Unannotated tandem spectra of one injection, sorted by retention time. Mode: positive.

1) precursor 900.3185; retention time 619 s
peaks = [(263.237,3),(339.289,2),(550.492,3),(575.503,11),(576.508,21),(577.511,11),(599.504,22),(600.508,60),(601.516,72),(602.523,100),(603.528,55),(604.538,8),(605.541,5),(625.519,5),(626.524,17),(627.528,13),(628.538,7),(629.543,5),(864.753,3),(865.753,5),(882.763,20),(883.766,44),(897.908,3),(900.311,3)]

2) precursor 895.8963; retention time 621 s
peaks = [(88.114,3),(549.488,3),(551.503,10),(561.488,62),(563.505,80),(573.490,5),(575.503,71),(577.518,11),(587.502,63),(589.520,23),(601.518,45),(603.535,5),(623.502,5),(825.722,2),(843.743,8),(860.769,100)]

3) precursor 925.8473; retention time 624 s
peaks = [(203.180,5),(265.254,3),(269.227,5),(270.231,2),(287.238,8),(288.242,4),(315.270,3),(339.291,13),(340.294,6),(575.505,20),(576.508,29),(577.519,5),(578.522,7),(601.519,9),(602.524,16),(603.536,68),(604.538,100),(625.520,35),(626.524,62),(627.536,11),(628.539,21),(651.536,14),(652.539,29),(653.550,3),(654.554,6),(890.768,7),(908.779,69),(922.830,6)]

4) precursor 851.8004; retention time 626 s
peaks = [(549.484,4),(550.490,15),(551.493,24),(552.498,25),(553.508,17),(554.511,11),(575.501,5),(576.505,27),(577.512,100),(578.514,65),(579.524,26),(580.527,23),(605.541,4),(606.544,3),(834.756,3)]

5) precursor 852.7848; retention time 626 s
peaks = [(265.248,2),(549.489,2),(550.485,18),(551.494,33),(552.497,38),(553.508,25),(554.510,15),(555.518,5),(575.499,8),(576.503,35),(577.508,89),(578.510,100),(579.520,47),(580.529,32),(581.528,3),(604.539,2),(605.539,8),(606.541,4),(834.750,4),(852.779,94)]

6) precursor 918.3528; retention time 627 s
peaks = [(612.886,14),(613.890,100),(614.898,16),(918.349,88)]

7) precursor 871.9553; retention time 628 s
peaks = [(147.119,2),(161.133,6),(175.149,3),(201.158,2),(233.229,3),(255.211,3),(259.240,3),(273.265,2),(367.337,32),(367.363,2),(369.352,100),(671.569,3),(688.601,22)]

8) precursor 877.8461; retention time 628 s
peaks = [(264.240,2),(369.352,3),(575.502,10),(576.507,46),(577.511,96),(578.516,100),(579.525,66),(580.528,46),(601.519,7),(602.522,37),(603.526,80),(604.530,76),(605.540,12),(606.543,12),(842.760,3),(860.770,22),(874.977,4)]

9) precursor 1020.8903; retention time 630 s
peaks = [(88.113,10),(625.523,4),(651.535,4),(653.550,17),(679.566,6),(701.552,3),(983.809,8),(987.423,2),(1000.833,100),(1001.453,4),(1001.833,3),(1020.892,54)]

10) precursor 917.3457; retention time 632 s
peaks = [(611.877,5),(612.885,59),(613.891,34),(614.894,3),(905.756,68),(917.346,100)]

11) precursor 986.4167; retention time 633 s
peaks = [(102.128,4),(577.517,3),(578.521,6),(579.526,8),(580.529,6),(602.520,2),(603.529,3),(604.535,5),(605.542,5),(606.543,3),(628.537,6),(629.542,13),(630.548,14),(631.559,3),(632.564,3),(654.554,4),(655.560,8),(656.557,7),(894.783,2),(912.802,14),(929.827,100),(986.418,4)]

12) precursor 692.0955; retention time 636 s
peaks = [(147.116,3),(161.132,3),(243.210,2),(369.351,65),(370.355,100),(371.358,28)]

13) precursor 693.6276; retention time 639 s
peaks = [(135.116,2),(147.117,2),(161.132,3),(162.136,3),(369.352,32),(370.356,89),(371.359,100),(372.362,37),(673.593,22),(676.604,4),(693.628,41)]

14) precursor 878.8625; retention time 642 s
peaks = [(576.506,5),(577.519,31),(578.523,90),(579.527,100),(580.536,4),(581.540,4),(603.535,14),(604.539,53),(605.543,67),(861.781,5)]

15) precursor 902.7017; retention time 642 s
peaks = [(265.253,4),(339.290,3),(575.503,23),(577.518,31),(601.519,33),(603.532,100),(605.139,3),(605.548,41),(629.550,40),(631.566,7),(867.778,2),(885.791,17),(899.922,4)]

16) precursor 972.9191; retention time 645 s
peaks = [(88.112,12),(551.505,4),(563.504,9),(565.518,40),(577.519,44),(579.532,3),(591.534,56),(605.546,5),(864.801,100)]

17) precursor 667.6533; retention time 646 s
peaks = [(135.117,2),(147.117,4),(161.133,4),(175.148,2),(243.211,2),(369.351,79),(370.355,100)]

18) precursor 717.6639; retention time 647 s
peaks = [(135.116,2),(147.117,3),(161.132,3),(175.148,2),(243.211,3),(369.352,100),(370.355,81),(397.382,3),(692.631,5)]

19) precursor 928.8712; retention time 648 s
peaks = [(271.242,3),(289.253,5),(317.282,7),(339.289,8),(341.304,4),(577.519,74),(579.534,14),(599.502,12),(601.518,13),(603.533,35),(605.550,80),(627.534,42),(629.550,100),(631.564,29),(633.581,6),(655.565,74),(893.791,11),(911.805,50),(925.853,5)]

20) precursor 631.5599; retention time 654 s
peaks = [(81.076,1),(121.099,1),(135.119,2),(149.137,2),(243.208,2),(293.291,2),(383.331,4),(383.369,46),(478.388,33),(631.564,100)]

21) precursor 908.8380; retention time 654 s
peaks = [(549.487,4),(551.504,2),(577.519,86),(578.523,5),(579.534,70),(580.526,4),(604.542,3),(605.550,100),(606.546,5),(607.558,11),(608.561,7),(609.562,5),(633.576,4),(634.578,4),(635.583,3),(878.818,59),(908.848,79)]

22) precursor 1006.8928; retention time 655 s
peaks = [(295.244,1),(339.291,1),(341.285,1),(603.540,1),(623.509,1),(631.563,9),(633.544,1),(633.574,1),(651.535,3),(653.551,1),(655.570,1),(659.598,12),(677.544,1),(679.568,3),(683.608,1),(685.608,3),(707.600,4),(709.611,1),(909.788,4),(962.824,20),(962.903,1),(974.824,3),(974.910,28),(988.839,12),(988.931,23),(989.753,1),(989.851,9),(1006.880,100)]

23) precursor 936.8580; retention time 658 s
peaks = [(88.113,100),(591.569,16),(933.804,6)]

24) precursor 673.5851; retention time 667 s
peaks = [(161.132,2),(243.207,2),(259.243,3),(305.242,2),(369.352,100),(429.371,6),(666.616,29),(666.675,2),(673.587,77)]

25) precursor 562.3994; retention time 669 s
peaks = [(88.112,5),(88.121,3),(251.048,4),(269.146,8),(307.109,6),(363.170,3),(419.229,5),(475.289,29),(478.387,100),(492.328,8),(492.398,94),(492.433,5)]

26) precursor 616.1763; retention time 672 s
peaks = [(88.113,1),(102.126,1),(102.134,1),(149.023,4),(167.051,1),(191.070,1),(279.161,2),(383.321,1),(383.372,6),(391.282,6),(413.268,15),(436.343,3),(498.144,1),(557.166,20),(616.178,100)]

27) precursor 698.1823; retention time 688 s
peaks = [(329.214,6),(498.155,2),(515.412,15),(521.140,10),(532.437,4),(579.149,3),(594.170,15),(612.173,5),(626.162,6),(638.163,4),(644.161,2),(656.169,100),(698.181,46)]

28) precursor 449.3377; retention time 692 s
peaks = [(59.062,100),(59.085,2),(102.126,3),(397.943,4),(449.338,56)]

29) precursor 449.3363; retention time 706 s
peaks = [(59.062,100),(88.110,3),(102.128,4),(276.946,7),(284.913,4),(321.956,3),(357.285,3),(362.995,9),(363.074,3),(366.178,3),(367.215,4),(367.253,4),(368.340,4),(390.996,4),(414.297,4),(414.344,3),(449.337,72)]

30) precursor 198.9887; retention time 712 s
peaks = [(56.965,6),(98.977,54),(116.972,14),(116.986,25),(135.001,19),(148.962,10),(152.968,44),(157.061,5),(157.096,8),(158.013,11),(175.985,100),(176.024,75),(194.035,35),(198.988,12)]

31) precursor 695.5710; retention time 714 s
peaks = [(301.140,4),(327.230,4),(413.265,59),(580.537,28),(695.569,100)]

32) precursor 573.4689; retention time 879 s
peaks = [(59.063,28),(415.272,4),(487.140,1),(513.228,2),(573.463,100)]

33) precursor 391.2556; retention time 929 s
peaks = [(71.087,2),(149.024,100),(167.034,11),(279.159,5)]

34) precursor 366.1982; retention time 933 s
peaks = [(88.112,34),(199.072,3),(219.056,13),(220.969,4),(241.118,3),(279.093,100),(282.145,3),(325.142,2),(366.203,24)]

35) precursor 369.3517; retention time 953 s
peaks = [(59.061,2),(81.071,1),(84.083,1),(88.115,6),(101.059,2),(119.085,1),(121.103,1),(127.085,3),(128.952,1),(135.116,5),(147.113,10),(149.132,2),(155.079,2),(161.132,13),(175.147,4),(178.960,5),(197.132,1),(203.180,3),(287.152,2),(287.271,1),(309.022,3),(311.129,6),(327.069,2),(352.245,9),(369.351,100)]

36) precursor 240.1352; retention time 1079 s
peaks = [(84.082,4),(85.041,24),(98.974,5),(121.102,2),(126.068,3),(127.086,69),(138.069,4),(149.022,8),(155.113,2),(156.043,2),(156.079,2),(156.113,2),(156.976,2),(164.077,2),(174.976,4),(177.056,5),(180.978,2),(195.119,3),(198.090,12),(198.104,3),(198.124,2),(198.987,6),(240.135,100)]

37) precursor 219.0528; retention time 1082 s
peaks = [(54.988,4),(56.967,13),(71.953,11),(98.975,100),(116.986,56),(134.997,43),(153.006,22),(158.013,7),(158.915,3),(158.997,21),(159.034,19),(176.024,6),(177.005,15),(177.024,3),(177.045,39),(190.953,7),(195.017,41),(195.054,53),(199.007,3),(203.146,9),(209.033,2),(212.934,4),(213.968,3)]

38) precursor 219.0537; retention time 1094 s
peaks = [(56.967,11),(71.953,11),(98.976,100),(116.986,57),(134.997,33),(149.012,3),(153.006,13),(158.012,4),(158.995,4),(159.031,4),(175.031,3),(177.006,21),(177.042,39),(195.016,61),(195.054,42),(203.145,5)]

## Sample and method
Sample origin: Mus musculus
Preparation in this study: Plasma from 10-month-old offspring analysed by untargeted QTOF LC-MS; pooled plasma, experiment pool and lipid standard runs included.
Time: 10 months
Treatment: maternal control diet, no BPA
Material: plasma
Project: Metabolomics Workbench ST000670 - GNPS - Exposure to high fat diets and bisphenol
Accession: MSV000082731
